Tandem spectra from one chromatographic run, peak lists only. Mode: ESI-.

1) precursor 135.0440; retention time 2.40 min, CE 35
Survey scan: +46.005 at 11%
strong (>30%): 135.044
medium (5-30%): 65.013 82.040 91.054 93.027 93.033 93.045 99.925 107.049 129.986

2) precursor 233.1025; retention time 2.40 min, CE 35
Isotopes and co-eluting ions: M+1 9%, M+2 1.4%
strong (>30%): 83.049
medium (5-30%): 81.033 145.050 233.103
weak (<5%): 127.039

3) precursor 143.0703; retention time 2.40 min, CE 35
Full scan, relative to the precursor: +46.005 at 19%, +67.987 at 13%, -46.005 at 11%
strong (>30%): 99.925 143.070
medium (5-30%): 59.013 71.013 71.049 83.049 99.080 101.071 116.024
weak (<5%): 72.891

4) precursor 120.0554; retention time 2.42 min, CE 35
strong (>30%): 120.056
weak (<5%): 50.002 65.013 65.997 79.029 117.857

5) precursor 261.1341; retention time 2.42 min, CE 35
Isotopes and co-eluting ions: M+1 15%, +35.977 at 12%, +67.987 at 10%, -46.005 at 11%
strong (>30%): 125.096 187.097 261.134
medium (5-30%): 96.959 97.065 216.889
weak (<5%): 169.086

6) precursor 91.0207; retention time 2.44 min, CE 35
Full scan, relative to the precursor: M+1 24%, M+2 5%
strong (>30%): 74.990 91.021
medium (5-30%): 50.002 59.966 75.961

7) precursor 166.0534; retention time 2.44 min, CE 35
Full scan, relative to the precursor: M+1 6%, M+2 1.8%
strong (>30%): 79.956 166.053
weak (<5%): 80.964

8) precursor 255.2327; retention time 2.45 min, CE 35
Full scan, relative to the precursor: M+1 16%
strong (>30%): 255.233
weak (<5%): 167.032

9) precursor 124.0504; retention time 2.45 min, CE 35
strong (>30%): 61.987 67.029 82.029 82.040 124.050
medium (5-30%): 57.992 119.150

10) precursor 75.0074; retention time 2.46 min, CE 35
strong (>30%): 59.966 75.008
weak (<5%): 63.070 70.380

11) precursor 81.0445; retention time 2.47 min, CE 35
strong (>30%): 81.045
medium (5-30%): 64.018 65.013
weak (<5%): 76.009

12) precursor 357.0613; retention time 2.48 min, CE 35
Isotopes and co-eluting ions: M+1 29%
strong (>30%): 121.028 357.062
medium (5-30%): 181.065 225.055 313.071

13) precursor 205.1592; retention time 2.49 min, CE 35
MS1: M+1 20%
strong (>30%): 205.159
medium (5-30%): 56.995 166.053
weak (<5%): 59.984 79.956 96.959 186.988 189.128

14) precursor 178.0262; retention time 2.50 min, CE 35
strong (>30%): 156.920
medium (5-30%): 79.956 120.021 134.032 135.044 136.016 137.023 138.909 152.011
weak (<5%): 115.920

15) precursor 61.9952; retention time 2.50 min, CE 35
strong (>30%): 61.987 61.995
weak (<5%): 60.992

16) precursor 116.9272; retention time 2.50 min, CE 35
strong (>30%): 116.927
medium (5-30%): 99.925

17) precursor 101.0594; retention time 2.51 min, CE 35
strong (>30%): 101.060
medium (5-30%): 56.995
weak (<5%): 58.029 60.992 63.888 68.905 84.879 96.086

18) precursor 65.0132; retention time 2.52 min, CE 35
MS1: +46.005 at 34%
strong (>30%): 65.013
weak (<5%): 64.005 64.969

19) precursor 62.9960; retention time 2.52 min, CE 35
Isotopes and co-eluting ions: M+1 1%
strong (>30%): 62.996
weak (<5%): 60.992

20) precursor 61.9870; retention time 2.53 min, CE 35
strong (>30%): 61.987 61.995
weak (<5%): 60.992

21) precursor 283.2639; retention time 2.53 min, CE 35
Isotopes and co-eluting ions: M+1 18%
strong (>30%): 283.264
weak (<5%): 218.242

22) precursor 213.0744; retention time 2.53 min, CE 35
strong (>30%): 213.078
medium (5-30%): 63.961 64.969 147.100 149.115
weak (<5%): 92.049 93.053 136.043 141.001 142.004

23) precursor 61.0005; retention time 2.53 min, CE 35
strong (>30%): 60.992

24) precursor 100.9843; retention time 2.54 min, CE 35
strong (>30%): 56.995 58.029 60.992
medium (5-30%): 50.965 57.033 58.035 61.987 73.083

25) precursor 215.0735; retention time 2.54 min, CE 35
strong (>30%): 215.074
medium (5-30%): 65.957 66.965 144.000 147.100 149.116
weak (<5%): 92.049 93.053 142.996 144.008

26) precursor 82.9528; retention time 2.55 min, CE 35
strong (>30%): 82.953
weak (<5%): 66.958 81.033

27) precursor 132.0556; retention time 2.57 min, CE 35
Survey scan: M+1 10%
strong (>30%): 67.029 91.029 105.045 132.056
medium (5-30%): 64.018 65.013 77.013 81.045 93.000
weak (<5%): 93.935

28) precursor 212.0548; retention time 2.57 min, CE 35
strong (>30%): 63.961 64.969 141.001 146.096 148.112
medium (5-30%): 92.049 136.043 156.012
weak (<5%): 93.033 134.027

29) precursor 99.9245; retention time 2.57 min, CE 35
strong (>30%): 99.925
medium (5-30%): 58.029
weak (<5%): 53.047 58.969 59.956 67.070 73.030 73.049

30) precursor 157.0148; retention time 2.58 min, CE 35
strong (>30%): 90.970 93.053 157.015
medium (5-30%): 78.972 79.980 92.049 116.927 130.040
weak (<5%): 65.013 113.060

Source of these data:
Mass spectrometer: Q Exactive
Run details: run type: blank; method: HILIC negative mode DDA
Data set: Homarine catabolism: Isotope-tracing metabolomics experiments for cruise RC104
